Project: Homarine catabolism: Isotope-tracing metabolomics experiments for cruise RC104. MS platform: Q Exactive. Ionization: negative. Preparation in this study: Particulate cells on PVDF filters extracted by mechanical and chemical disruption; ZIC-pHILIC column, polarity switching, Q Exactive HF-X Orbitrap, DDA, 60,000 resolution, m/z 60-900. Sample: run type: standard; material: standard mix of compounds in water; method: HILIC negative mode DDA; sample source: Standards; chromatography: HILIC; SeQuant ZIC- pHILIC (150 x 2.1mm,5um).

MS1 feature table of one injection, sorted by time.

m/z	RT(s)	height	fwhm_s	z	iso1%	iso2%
108.019	890	4.6e4	15	-	-	-
264.911	890	1.4e4	10	-	-	-
230.954	890	1.3e4	35	-	-	-
150.066	891	7.8e4	32	-	-	-
61.036	891	4.4e4	6	-	-	-
152.046	891	2.4e4	19	-	-	-
216.089	891	2.3e4	19	-	-	-
184.062	891	1.6e4	16	-	-	-
139.050	891	1.5e4	34	-	-	-
340.916	891	1.3e4	75	-	-	-
143.070	891	1.1e4	29	-	-	-
132.019	891	1.1e4	10	-	-	-
117.054	891	9.6e3	6	-	-	-
75.007	892	6.6e4	102	-	-	-
128.010	892	3.2e4	15	-	-	-
212.017	892	2.9e4	33	-	-	-
146.035	892	2.3e4	38	-	-	-
138.030	892	2.0e4	11	-	-	-
238.948	892	1.7e4	18	-	-	-
115.050	892	1.3e4	12	-	-	-
92.032	892	1.2e4	14	-	-	-
194.978	893	2.4e4	16	-	-	-
74.988	893	1.6e4	55	-	-	-
211.280	894	4.6e4	19	-	-	-
191.093	894	1.5e4	10	-	-	-
63.991	894	1.5e4	21	-	-	-
61.003	894	1.3e4	39	-	-	-
120.019	894	1.2e4	16	-	-	-
154.086	894	1.1e4	10	-	-	-
318.886	894	1.1e4	8	-	-	-
141.000	896	7.3e4	74	-	-	-
186.958	896	1.9e4	18	-	-	-
88.003	896	1.4e4	150	-	-	-
130.040	897	7.6e4	15	-	-	-
131.035	897	7.5e4	10	-	-	-
121.051	897	7.0e4	15	-	-	-
118.040	897	5.7e4	10	-	-	-
147.067	897	5.1e4	25	-	-	-
175.062	897	5.0e4	15	-	-	-
189.078	897	4.0e4	8	-	-	-
177.077	897	3.4e4	7	-	-	-
87.007	897	3.1e4	50	-	-	-
212.132	897	2.7e4	57	-	-	-
198.078	897	2.3e4	13	-	-	-
108.038	897	1.8e4	17	-	-	-
190.073	897	1.8e4	10	-	-	-
89.013	897	1.6e4	20	-	-	-
164.046	897	1.5e4	36	-	-	-
165.018	897	1.5e4	34	-	-	-
96.910	897	1.4e4	20	-	-	-
71.013	897	1.4e4	15	-	-	-
110.035	898	6.6e4	19	-	-	-
135.055	898	1.9e4	13	-	-	-
215.993	898	1.7e4	79	-	-	-
135.030	898	1.7e4	31	-	-	-
161.082	898	1.5e4	25	-	-	-
93.000	898	1.3e4	88	-	-	-
134.987	898	1.2e4	23	-	-	-
254.923	898	1.0e4	20	-	-	-
185.083	898	9.5e3	10	-	-	-
212.124	900	1.5e4	14	-	-	-
123.019	900	1.3e4	10	-	-	-
115.050	901	1.2e4	5	-	-	-
227.057	901	1.0e4	11	-	-	-
200.953	901	9.9e3	11	-	-	-
120.971	901	9.7e3	23	-	-	-
103.998	902	8.0e4	54	-	-	-
157.997	902	1.5e4	13	-	-	-
107.933	902	1.3e4	11	-	-	-
316.901	902	1.1e4	14	-	-	-
212.874	903	4.7e4	40	-	-	-
211.912	903	4.2e4	13	-	-	-
211.280	903	4.2e4	22	-	-	-
212.236	903	3.3e4	9	-	-	-
271.901	903	1.8e4	6	-	-	-
61.991	903	1.3e4	33	-	-	-
125.899	903	1.1e4	19	-	-	-
212.017	905	2.9e4	23	-	-	-
256.922	905	1.5e4	9	-	-	-
90.965	905	1.3e4	24	-	-	-
128.034	905	1.2e4	34	-	-	-
206.162	905	1.2e4	34	-	-	-
288.958	905	1.2e4	22	-	-	-
135.035	905	9.6e3	21	-	-	-
423.030	905	9.5e3	13	-	-	-
61.036	906	2.3e4	8	-	-	-
255.923	906	1.9e4	13	-	-	-
187.958	906	1.2e4	18	-	-	-
250.963	906	1.1e4	10	-	-	-
121.003	906	1.0e4	19	-	-	-
212.989	907	4.3e4	17	-	-	-
230.999	907	2.4e4	10	-	-	-
114.055	907	9.9e3	8	-	-	-
121.028	909	3.4e4	26	-	-	-
61.014	909	1.1e4	10	-	-	-
198.078	910	1.7e4	12	-	-	-
187.062	910	1.7e4	13	-	-	-
157.011	910	1.5e4	17	-	-	-
95.005	910	1.2e4	15	-	-	-
129.029	910	1.1e4	9	-	-	-
